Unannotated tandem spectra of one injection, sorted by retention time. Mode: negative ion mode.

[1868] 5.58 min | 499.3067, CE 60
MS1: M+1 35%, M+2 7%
mz 92.3450 intens 100 / mz 134.1684 intens 30 / mz 136.2695 intens 28 / mz 103.3058 intens 26 / mz 63.4198 intens 24 / mz 86.4319 intens 24 / mz 50.0667 intens 23 / mz 60.6721 intens 23 / mz 50.1539 intens 19

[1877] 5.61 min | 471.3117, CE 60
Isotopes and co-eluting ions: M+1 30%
mz 92.3428 intens 100 / mz 376.4220 intens 17 / mz 378.5999 intens 16 / mz 62.2687 intens 16 / mz 81.0295 intens 14 / mz 63.2292 intens 14 / mz 50.8447 intens 12 / mz 51.3652 intens 12

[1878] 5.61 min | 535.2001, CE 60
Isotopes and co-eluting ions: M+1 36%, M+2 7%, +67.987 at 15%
mz 61.9868 intens 100 / mz 312.7808 intens 41 / mz 117.0149 intens 41 / mz 59.0343 intens 39 / mz 75.0773 intens 38 / mz 53.9205 intens 30

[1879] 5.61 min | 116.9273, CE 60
mz 99.9244 intens 100 / mz 116.9272 intens 15 / mz 100.9245 intens 10

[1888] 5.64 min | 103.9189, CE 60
mz 103.9188 intens 100 / mz 87.9240 intens 71 / mz 92.3450 intens 13 / mz 92.3403 intens 13 / mz 79.5149 intens 10 / mz 83.2821 intens 9 / mz 54.6941 intens 9 / mz 65.1201 intens 9 / mz 57.3342 intens 8

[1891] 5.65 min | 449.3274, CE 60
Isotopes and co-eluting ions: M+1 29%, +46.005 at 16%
mz 227.1097 intens 100 / mz 130.8652 intens 100 / mz 244.0425 intens 95 / mz 88.9859 intens 92

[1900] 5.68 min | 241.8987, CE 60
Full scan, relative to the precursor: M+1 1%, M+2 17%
mz 103.9189 intens 100 / mz 61.9869 intens 20

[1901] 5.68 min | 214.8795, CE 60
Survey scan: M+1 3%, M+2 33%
mz 122.8929 intens 100 / mz 61.9869 intens 55 / mz 144.0080 intens 6

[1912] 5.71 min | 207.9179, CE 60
mz 61.9869 intens 100 / mz 87.9242 intens 6 / mz 155.1155 intens 4 / mz 57.9392 intens 3

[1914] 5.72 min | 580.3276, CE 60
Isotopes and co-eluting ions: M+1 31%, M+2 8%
mz 116.0492 intens 100 / mz 144.0442 intens 52 / mz 146.0600 intens 10 / mz 131.0360 intens 8 / mz 504.0427 intens 7 / mz 265.0164 intens 6 / mz 98.0895 intens 6 / mz 214.0814 intens 6 / mz 216.7515 intens 6 / mz 89.9902 intens 6 / mz 50.9499 intens 5

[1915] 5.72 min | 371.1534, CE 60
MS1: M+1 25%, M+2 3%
mz 79.9559 intens 100 / mz 80.9637 intens 25 / mz 156.9958 intens 4 / mz 341.7560 intens 3

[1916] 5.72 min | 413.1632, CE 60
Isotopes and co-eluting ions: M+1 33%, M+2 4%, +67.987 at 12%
mz 245.7908 intens 100 / mz 95.9744 intens 95 / mz 273.0157 intens 94 / mz 66.9754 intens 93 / mz 228.1162 intens 93

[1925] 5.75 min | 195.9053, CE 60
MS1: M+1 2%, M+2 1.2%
mz 103.9189 intens 100 / mz 61.9869 intens 21 / mz 160.8412 intens 17

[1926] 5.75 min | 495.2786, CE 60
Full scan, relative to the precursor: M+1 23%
mz 80.9637 intens 100 / mz 96.9585 intens 26 / mz 78.9577 intens 12 / mz 79.9559 intens 9 / mz 316.3875 intens 7 / mz 320.0323 intens 7 / mz 149.9673 intens 6 / mz 86.9641 intens 6 / mz 156.9605 intens 6 / mz 53.8967 intens 6

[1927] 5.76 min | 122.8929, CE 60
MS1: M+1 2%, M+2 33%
mz 77.9964 intens 100 / mz 92.3410 intens 99 / mz 68.1054 intens 86 / mz 94.1636 intens 84 / mz 108.5079 intens 83 / mz 57.7400 intens 83 / mz 96.6249 intens 83 / mz 83.6812 intens 81 / mz 56.1343 intens 75

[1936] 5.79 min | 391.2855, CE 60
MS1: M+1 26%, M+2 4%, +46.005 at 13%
mz 391.2825 intens 100 / mz 69.0331 intens 85 / mz 343.2637 intens 71 / mz 345.2800 intens 53 / mz 57.0330 intens 23 / mz 71.0488 intens 19 / mz 109.0642 intens 17 / mz 123.0807 intens 16 / mz 60.0080 intens 9

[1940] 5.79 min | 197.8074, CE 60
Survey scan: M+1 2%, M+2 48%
mz 162.8381 intens 100 / mz 160.8411 intens 37 / mz 61.9869 intens 17 / mz 103.9187 intens 3 / mz 104.9194 intens 2 / mz 123.1010 intens 2 / mz 105.9231 intens 2

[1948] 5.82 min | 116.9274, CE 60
mz 99.9244 intens 100 / mz 116.9273 intens 18 / mz 100.9248 intens 11

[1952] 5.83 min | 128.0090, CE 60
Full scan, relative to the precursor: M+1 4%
mz 118.0143 intens 100 / mz 57.9457 intens 98 / mz 76.9685 intens 90 / mz 60.9241 intens 89 / mz 59.9877 intens 84 / mz 83.0473 intens 83 / mz 113.9076 intens 83 / mz 62.0033 intens 82 / mz 83.0064 intens 81 / mz 123.1326 intens 79 / mz 113.8729 intens 78 / mz 82.0595 intens 76 / mz 74.0469 intens 75 / mz 81.0392 intens 73

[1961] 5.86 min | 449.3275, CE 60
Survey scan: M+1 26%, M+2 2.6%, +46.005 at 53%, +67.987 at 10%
mz 92.3450 intens 100 / mz 92.3391 intens 51 / mz 324.0961 intens 28 / mz 126.2155 intens 25 / mz 202.5135 intens 25 / mz 377.6040 intens 24 / mz 152.6364 intens 24 / mz 84.6708 intens 22 / mz 62.1359 intens 22 / mz 56.9279 intens 20 / mz 63.6798 intens 20 / mz 60.1419 intens 20

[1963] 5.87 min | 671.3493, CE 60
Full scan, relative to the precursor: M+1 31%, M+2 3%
mz 59.0123 intens 100 / mz 613.8998 intens 89 / mz 520.9621 intens 87 / mz 390.9034 intens 79 / mz 532.1909 intens 78 / mz 126.0132 intens 74 / mz 91.0027 intens 73 / mz 164.1409 intens 69 / mz 124.0722 intens 64 / mz 78.0859 intens 61 / mz 51.0344 intens 52

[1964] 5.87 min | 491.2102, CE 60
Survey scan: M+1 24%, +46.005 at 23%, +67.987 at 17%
mz 78.9575 intens 100 / mz 89.9304 intens 18 / mz 222.8664 intens 16 / mz 56.9023 intens 14

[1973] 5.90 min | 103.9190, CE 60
mz 103.9188 intens 100 / mz 92.3435 intens 91 / mz 87.9238 intens 67 / mz 76.2855 intens 14

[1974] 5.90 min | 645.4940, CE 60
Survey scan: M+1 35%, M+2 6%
mz 92.3454 intens 100 / mz 520.9985 intens 67 / mz 244.1536 intens 65 / mz 130.2389 intens 54 / mz 69.9525 intens 51 / mz 175.7340 intens 49 / mz 61.5150 intens 45

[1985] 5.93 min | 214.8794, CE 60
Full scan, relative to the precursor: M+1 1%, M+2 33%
mz 122.8930 intens 100 / mz 61.9870 intens 50 / mz 144.0081 intens 6

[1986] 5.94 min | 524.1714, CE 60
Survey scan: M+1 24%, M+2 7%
mz 78.9576 intens 100 / mz 96.9588 intens 10 / mz 213.8236 intens 9 / mz 365.4370 intens 9 / mz 241.2997 intens 8 / mz 121.1345 intens 8 / mz 79.9556 intens 7 / mz 65.0399 intens 6

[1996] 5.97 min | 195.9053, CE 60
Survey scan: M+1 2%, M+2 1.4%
mz 103.9189 intens 100 / mz 61.9870 intens 20 / mz 160.8412 intens 12

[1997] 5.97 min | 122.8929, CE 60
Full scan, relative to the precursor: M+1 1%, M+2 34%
mz 92.3424 intens 100 / mz 117.0910 intens 59 / mz 50.6778 intens 58 / mz 80.3975 intens 51 / mz 51.3290 intens 46

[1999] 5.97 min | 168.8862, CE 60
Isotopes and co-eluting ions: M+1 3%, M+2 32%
mz 122.8929 intens 100 / mz 61.9870 intens 96 / mz 92.3446 intens 3 / mz 110.7261 intens 2 / mz 128.8687 intens 2 / mz 78.4812 intens 2 / mz 159.5433 intens 2 / mz 64.2870 intens 2 / mz 63.7608 intens 2

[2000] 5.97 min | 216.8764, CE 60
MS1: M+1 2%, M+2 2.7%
mz 124.8900 intens 100 / mz 61.9869 intens 72 / mz 99.9241 intens 2

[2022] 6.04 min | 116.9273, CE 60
mz 99.9244 intens 100 / mz 116.9272 intens 15 / mz 100.9245 intens 11

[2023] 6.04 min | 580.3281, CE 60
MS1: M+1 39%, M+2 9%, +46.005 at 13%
mz 116.0491 intens 100 / mz 144.0447 intens 43 / mz 131.0361 intens 9 / mz 204.1800 intens 6 / mz 263.3061 intens 6 / mz 207.0478 intens 6 / mz 51.0244 intens 5

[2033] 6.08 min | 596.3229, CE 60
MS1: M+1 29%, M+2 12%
mz 160.0394 intens 100 / mz 105.9831 intens 62 / mz 559.6505 intens 61 / mz 526.8594 intens 54 / mz 285.9539 intens 47

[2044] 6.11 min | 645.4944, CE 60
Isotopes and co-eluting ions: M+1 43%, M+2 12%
mz 430.9570 intens 100 / mz 556.3141 intens 99 / mz 487.1162 intens 94 / mz 175.8508 intens 93 / mz 61.9870 intens 83 / mz 261.0836 intens 80 / mz 56.9806 intens 74

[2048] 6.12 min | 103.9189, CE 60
mz 103.9186 intens 100 / mz 87.9239 intens 34 / mz 68.9370 intens 18 / mz 88.7526 intens 17 / mz 70.2216 intens 15 / mz 66.6155 intens 15

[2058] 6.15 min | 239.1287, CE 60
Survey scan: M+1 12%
mz 101.9234 intens 100 / mz 139.0389 intens 75 / mz 95.0489 intens 67 / mz 53.0017 intens 12 / mz 61.9869 intens 8 / mz 94.9954 intens 6 / mz 120.9112 intens 6 / mz 52.9749 intens 5 / mz 53.9870 intens 4

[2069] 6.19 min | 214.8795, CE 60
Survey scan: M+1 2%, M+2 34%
mz 122.8929 intens 100 / mz 61.9869 intens 64 / mz 144.0079 intens 9

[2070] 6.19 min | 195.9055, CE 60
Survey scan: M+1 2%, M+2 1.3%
mz 103.9189 intens 100 / mz 160.8410 intens 36 / mz 61.9870 intens 21

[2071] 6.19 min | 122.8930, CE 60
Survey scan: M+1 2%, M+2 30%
mz 91.2536 intens 100 / mz 93.0059 intens 98 / mz 59.1943 intens 88 / mz 71.0273 intens 88 / mz 59.6925 intens 81 / mz 63.6418 intens 75 / mz 52.2582 intens 73 / mz 57.8748 intens 70

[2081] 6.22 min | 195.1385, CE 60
mz 103.9189 intens 100 / mz 160.8410 intens 21 / mz 61.9869 intens 20

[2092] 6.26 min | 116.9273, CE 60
mz 99.9244 intens 100 / mz 116.9272 intens 15 / mz 100.9245 intens 11

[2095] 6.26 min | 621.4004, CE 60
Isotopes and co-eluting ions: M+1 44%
mz 201.7717 intens 100 / mz 124.9232 intens 96 / mz 84.1120 intens 94 / mz 140.1765 intens 90 / mz 55.0814 intens 89

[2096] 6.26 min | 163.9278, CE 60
mz 61.9869 intens 100 / mz 92.3422 intens 16 / mz 85.6696 intens 12 / mz 82.0491 intens 12 / mz 51.9078 intens 10 / mz 57.2186 intens 10

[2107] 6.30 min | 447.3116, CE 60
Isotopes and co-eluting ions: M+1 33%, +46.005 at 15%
mz 92.3418 intens 100 / mz 162.7838 intens 49 / mz 268.3956 intens 47 / mz 97.6104 intens 46 / mz 80.1997 intens 46 / mz 83.7822 intens 46 / mz 127.4092 intens 45 / mz 104.4055 intens 45 / mz 64.4600 intens 44 / mz 60.1428 intens 43 / mz 98.8207 intens 41

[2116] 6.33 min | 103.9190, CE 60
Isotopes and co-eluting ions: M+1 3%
mz 103.9190 intens 100 / mz 87.9239 intens 76 / mz 92.3397 intens 14 / mz 81.4666 intens 12 / mz 85.0609 intens 11 / mz 94.1911 intens 11 / mz 99.3032 intens 10 / mz 80.5221 intens 9 / mz 55.8621 intens 8

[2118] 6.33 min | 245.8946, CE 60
mz 61.9869 intens 100

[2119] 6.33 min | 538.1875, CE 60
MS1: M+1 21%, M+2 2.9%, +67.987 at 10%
mz 78.9576 intens 100 / mz 96.9589 intens 13 / mz 342.1210 intens 7 / mz 379.9297 intens 7 / mz 99.9249 intens 7 / mz 62.9627 intens 7 / mz 191.2199 intens 6 / mz 183.0296 intens 5 / mz 132.1346 intens 5

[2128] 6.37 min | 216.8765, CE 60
mz 124.8900 intens 100 / mz 61.9869 intens 62

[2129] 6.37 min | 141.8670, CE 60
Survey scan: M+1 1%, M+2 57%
mz 92.3438 intens 100 / mz 141.8672 intens 40 / mz 62.9237 intens 27 / mz 71.4578 intens 27

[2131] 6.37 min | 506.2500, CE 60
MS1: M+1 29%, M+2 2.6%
mz 78.9577 intens 100 / mz 355.2718 intens 8 / mz 379.6522 intens 7 / mz 139.0968 intens 7 / mz 96.9586 intens 7 / mz 85.0955 intens 6

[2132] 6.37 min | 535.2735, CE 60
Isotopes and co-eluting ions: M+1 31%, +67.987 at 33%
mz 79.9559 intens 100 / mz 96.9587 intens 51 / mz 95.9507 intens 27 / mz 83.0487 intens 12 / mz 228.2606 intens 8 / mz 163.0065 intens 7 / mz 303.8033 intens 6

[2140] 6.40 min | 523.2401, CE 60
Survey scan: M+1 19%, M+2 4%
mz 61.9869 intens 100 / mz 78.9576 intens 90 / mz 96.9581 intens 12 / mz 392.9613 intens 12

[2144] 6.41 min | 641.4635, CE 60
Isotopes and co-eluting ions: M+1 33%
mz 634.1237 intens 100 / mz 61.9868 intens 100 / mz 77.8788 intens 98 / mz 327.3002 intens 92 / mz 167.1227 intens 82 / mz 107.8719 intens 75 / mz 50.9913 intens 71 / mz 50.9887 intens 70

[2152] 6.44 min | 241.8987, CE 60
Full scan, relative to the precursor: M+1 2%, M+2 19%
mz 103.9189 intens 100 / mz 61.9870 intens 19

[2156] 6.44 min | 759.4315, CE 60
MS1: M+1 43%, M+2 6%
mz 442.9955 intens 100 / mz 520.9567 intens 98 / mz 618.8171 intens 94 / mz 649.0676 intens 90 / mz 648.9424 intens 82 / mz 400.0366 intens 82 / mz 107.1447 intens 80

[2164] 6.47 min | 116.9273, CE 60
mz 99.9244 intens 100 / mz 116.9272 intens 13 / mz 100.9244 intens 9

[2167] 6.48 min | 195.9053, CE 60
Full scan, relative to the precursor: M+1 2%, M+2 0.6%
mz 160.8411 intens 100 / mz 103.9189 intens 89 / mz 61.9869 intens 18 / mz 158.8459 intens 2

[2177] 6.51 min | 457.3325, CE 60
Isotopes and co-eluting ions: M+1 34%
mz 457.3275 intens 100 / mz 159.8008 intens 72 / mz 248.9527 intens 68 / mz 59.0153 intens 59 / mz 95.1292 intens 58 / mz 83.0733 intens 55 / mz 50.0286 intens 54

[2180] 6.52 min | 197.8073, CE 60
mz 162.8380 intens 100 / mz 160.8412 intens 34 / mz 61.9869 intens 9 / mz 197.8069 intens 2

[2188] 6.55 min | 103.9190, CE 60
mz 103.9188 intens 100 / mz 87.9237 intens 63 / mz 58.9524 intens 14 / mz 75.4197 intens 14 / mz 92.3443 intens 13 / mz 94.5128 intens 12 / mz 56.7090 intens 12

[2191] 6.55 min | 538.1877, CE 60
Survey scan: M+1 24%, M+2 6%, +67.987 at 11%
mz 78.9577 intens 100 / mz 62.9627 intens 5 / mz 86.9719 intens 4 / mz 99.9243 intens 4 / mz 384.2090 intens 4 / mz 214.7607 intens 4 / mz 96.9592 intens 4 / mz 253.7826 intens 4 / mz 411.0582 intens 4 / mz 89.0625 intens 3 / mz 62.0537 intens 3

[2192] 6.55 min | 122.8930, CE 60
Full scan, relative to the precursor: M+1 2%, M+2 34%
mz 83.8918 intens 100 / mz 87.0111 intens 78 / mz 117.0816 intens 78 / mz 73.8818 intens 72

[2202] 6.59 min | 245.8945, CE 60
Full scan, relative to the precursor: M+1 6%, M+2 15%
mz 61.9870 intens 100

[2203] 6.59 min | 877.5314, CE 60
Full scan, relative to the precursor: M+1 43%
mz 78.9576 intens 100 / mz 231.6537 intens 11 / mz 842.7099 intens 10 / mz 213.5531 intens 10 / mz 356.7676 intens 9 / mz 128.2556 intens 9 / mz 416.5827 intens 9

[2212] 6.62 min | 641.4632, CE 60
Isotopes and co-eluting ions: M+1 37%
mz 553.0261 intens 100 / mz 145.1372 intens 94 / mz 260.2919 intens 90 / mz 161.1435 intens 80 / mz 222.7715 intens 79

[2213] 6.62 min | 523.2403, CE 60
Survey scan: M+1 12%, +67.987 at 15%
mz 61.9870 intens 100 / mz 78.9575 intens 68 / mz 96.9586 intens 16 / mz 513.5773 intens 13 / mz 452.5463 intens 11 / mz 78.1061 intens 11 / mz 52.0357 intens 9

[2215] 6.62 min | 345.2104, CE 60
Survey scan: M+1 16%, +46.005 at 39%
mz 163.5198 intens 100 / mz 159.6314 intens 98 / mz 167.9820 intens 95 / mz 85.6118 intens 88 / mz 199.2036 intens 86 / mz 82.1385 intens 85 / mz 61.5965 intens 76

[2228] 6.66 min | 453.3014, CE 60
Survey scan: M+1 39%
mz 176.9766 intens 100 / mz 244.7445 intens 98 / mz 208.9556 intens 97 / mz 191.9398 intens 79 / mz 142.1707 intens 74

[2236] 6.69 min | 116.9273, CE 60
mz 99.9244 intens 100 / mz 116.9273 intens 17 / mz 100.9245 intens 10

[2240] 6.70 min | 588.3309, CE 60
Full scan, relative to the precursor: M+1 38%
mz 78.9575 intens 100 / mz 386.6686 intens 54 / mz 157.8725 intens 45 / mz 107.8587 intens 45 / mz 327.3438 intens 44 / mz 211.8193 intens 43 / mz 64.8944 intens 37

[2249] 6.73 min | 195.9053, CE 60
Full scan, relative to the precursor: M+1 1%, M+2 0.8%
mz 103.9189 intens 100 / mz 160.8410 intens 44 / mz 61.9869 intens 20

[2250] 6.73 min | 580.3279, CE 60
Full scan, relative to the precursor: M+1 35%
mz 116.0492 intens 100 / mz 144.0444 intens 66 / mz 131.0365 intens 25 / mz 61.9869 intens 19 / mz 146.0600 intens 15 / mz 333.7401 intens 5 / mz 439.3152 intens 4 / mz 427.2216 intens 4 / mz 223.9744 intens 4 / mz 439.2367 intens 4 / mz 78.9575 intens 4 / mz 53.9284 intens 3

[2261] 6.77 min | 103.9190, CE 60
mz 103.9187 intens 100 / mz 92.3409 intens 55 / mz 87.9238 intens 33 / mz 92.3463 intens 25 / mz 60.6769 intens 23 / mz 76.8499 intens 21 / mz 57.4178 intens 14 / mz 57.2479 intens 14

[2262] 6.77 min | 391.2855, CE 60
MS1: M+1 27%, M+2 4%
mz 69.0331 intens 100 / mz 391.2847 intens 98 / mz 343.2645 intens 43 / mz 57.0330 intens 38 / mz 345.2795 intens 21 / mz 71.0488 intens 15 / mz 116.1259 intens 10 / mz 94.9955 intens 8

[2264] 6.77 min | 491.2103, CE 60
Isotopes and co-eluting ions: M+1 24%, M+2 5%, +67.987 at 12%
mz 99.9246 intens 100 / mz 116.9269 intens 99 / mz 74.9520 intens 53 / mz 103.9184 intens 52 / mz 61.9867 intens 50 / mz 435.9122 intens 49 / mz 336.8845 intens 44 / mz 78.9575 intens 38

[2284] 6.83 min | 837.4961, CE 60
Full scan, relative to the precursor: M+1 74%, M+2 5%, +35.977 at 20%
mz 103.9187 intens 100 / mz 243.1755 intens 81 / mz 596.0067 intens 79 / mz 246.9283 intens 77 / mz 385.7875 intens 73 / mz 185.9643 intens 72 / mz 327.1030 intens 71 / mz 521.5327 intens 70 / mz 222.9105 intens 69 / mz 395.4423 intens 68

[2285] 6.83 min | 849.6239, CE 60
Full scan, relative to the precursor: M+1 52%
mz 521.0359 intens 100 / mz 320.9052 intens 84 / mz 405.4332 intens 81 / mz 159.9033 intens 77 / mz 443.2954 intens 76

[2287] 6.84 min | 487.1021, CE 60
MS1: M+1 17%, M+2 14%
mz 87.9236 intens 100 / mz 202.8026 intens 66 / mz 97.1002 intens 61 / mz 138.1720 intens 60 / mz 82.0390 intens 54

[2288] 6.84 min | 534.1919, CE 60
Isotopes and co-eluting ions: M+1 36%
mz 92.3417 intens 100 / mz 61.9869 intens 76 / mz 176.2525 intens 20 / mz 195.8097 intens 19 / mz 95.7864 intens 19 / mz 409.5214 intens 19 / mz 72.6663 intens 18 / mz 159.0039 intens 18 / mz 82.3980 intens 17 / mz 94.3941 intens 17 / mz 117.5177 intens 16 / mz 67.5818 intens 16 / mz 52.2145 intens 15

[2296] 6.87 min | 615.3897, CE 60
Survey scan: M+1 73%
mz 92.3441 intens 100 / mz 92.3392 intens 59 / mz 78.9575 intens 58 / mz 57.0332 intens 56 / mz 220.9236 intens 53 / mz 63.1269 intens 52 / mz 60.5471 intens 43 / mz 145.5532 intens 42 / mz 78.1590 intens 39 / mz 71.1648 intens 37

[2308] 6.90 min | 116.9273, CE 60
mz 99.9244 intens 100 / mz 116.9273 intens 14 / mz 100.9245 intens 10

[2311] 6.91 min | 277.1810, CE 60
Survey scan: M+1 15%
mz 59.0125 intens 100 / mz 157.0795 intens 82 / mz 246.2339 intens 72 / mz 54.0278 intens 69 / mz 106.1396 intens 69 / mz 71.9522 intens 68

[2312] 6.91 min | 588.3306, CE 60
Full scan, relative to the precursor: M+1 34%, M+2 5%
mz 78.9575 intens 100 / mz 504.5544 intens 21 / mz 178.2214 intens 20 / mz 105.9243 intens 20 / mz 103.9819 intens 19 / mz 64.9024 intens 17

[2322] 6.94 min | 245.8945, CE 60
mz 61.9869 intens 100 / mz 91.9196 intens 2

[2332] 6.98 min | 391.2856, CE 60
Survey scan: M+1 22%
mz 69.0330 intens 100 / mz 391.2847 intens 91 / mz 343.2633 intens 72 / mz 345.2819 intens 72 / mz 145.1461 intens 59 / mz 261.0350 intens 59

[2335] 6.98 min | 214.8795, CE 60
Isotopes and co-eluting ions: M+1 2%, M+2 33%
mz 122.8929 intens 100 / mz 61.9870 intens 72 / mz 144.0080 intens 28 / mz 116.0132 intens 2 / mz 144.9125 intens 2 / mz 70.9501 intens 2

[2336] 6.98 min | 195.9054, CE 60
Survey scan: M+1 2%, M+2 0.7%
mz 160.8411 intens 100 / mz 103.9189 intens 50 / mz 61.9869 intens 13

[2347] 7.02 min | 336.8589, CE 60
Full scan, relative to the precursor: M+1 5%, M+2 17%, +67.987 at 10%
mz 275.4831 intens 100 / mz 88.5992 intens 98 / mz 66.8204 intens 87 / mz 153.3410 intens 86 / mz 80.8603 intens 85 / mz 87.1197 intens 79 / mz 52.8569 intens 66

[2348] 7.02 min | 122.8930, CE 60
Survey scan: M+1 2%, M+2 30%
mz 115.4015 intens 100 / mz 86.5167 intens 94 / mz 50.9584 intens 91 / mz 74.9255 intens 90

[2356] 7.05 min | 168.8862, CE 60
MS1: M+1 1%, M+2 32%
mz 61.9870 intens 100 / mz 122.8929 intens 92 / mz 92.3423 intens 4 / mz 57.6485 intens 2 / mz 91.7374 intens 2 / mz 66.5776 intens 2 / mz 64.4666 intens 2

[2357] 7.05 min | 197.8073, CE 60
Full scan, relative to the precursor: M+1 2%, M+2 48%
mz 162.8381 intens 100 / mz 160.8410 intens 39 / mz 61.9869 intens 15 / mz 147.8765 intens 2

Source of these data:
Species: Rattus norvegicus
Instrument: Thermo Q Exactive Orbitrap
This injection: treatment: normal saline (control); health: healthy control; material: feces; concentration: 0.90%; sample source: normal saline
Data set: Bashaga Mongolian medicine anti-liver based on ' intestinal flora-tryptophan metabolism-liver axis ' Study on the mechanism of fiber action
